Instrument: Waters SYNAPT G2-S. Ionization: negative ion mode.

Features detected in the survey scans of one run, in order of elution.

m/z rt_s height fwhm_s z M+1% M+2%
625.354 396 1.9e3 8 1 61 -
387.202 396 1.6e3 6 - - -
699.438 396 1.6e3 6 - - -
874.437 396 1.5e3 5 - - -
977.575 396 1.1e3 5 - - -
347.243 396 1.1e3 8 - - -
433.247 396 1.0e3 6 - - -
193.090 396 9.6e2 5 - - -
901.472 396 8.6e2 6 - - -
566.275 397 7.5e3 6 - - -
423.274 397 4.7e3 6 - - -
710.406 397 4.2e3 6 1 52 -
669.381 397 3.7e3 6 1 43 -
890.436 397 3.3e3 7 1 46 -
544.277 397 2.6e3 7 - - -
409.177 397 2.6e3 5 - - -
570.324 397 2.4e3 8 - - -
787.413 397 2.0e3 4 1 39 -
821.451 397 1.6e3 9 - - -
732.387 397 1.3e3 5 - - -
1033.539 397 1.2e3 9 - - -
947.443 397 1.1e3 4 - - -
607.307 397 1.1e3 5 - - -
578.303 397 1.0e3 10 - - -
626.385 397 9.0e2 10 - - -
1060.528 397 9.0e2 5 1 64 -
612.371 398 7.4e3 6 1 36 -
611.327 398 6.7e3 7 2 62 -
559.291 398 4.9e3 6 1 37 -
411.202 398 2.4e3 5 - - -
622.319 398 2.3e3 9 2 51 -
946.493 398 1.5e3 3 - - -
1125.612 398 1.3e3 6 - - -
840.447 398 1.2e3 5 - - -
427.255 398 1.1e3 5 - - -
593.341 398 1.0e3 8 - - -
941.545 398 1.0e3 7 - - -
685.390 398 9.6e2 10 - - -
802.410 398 8.7e2 14 - - -
512.310 398 8.7e2 11 - - -
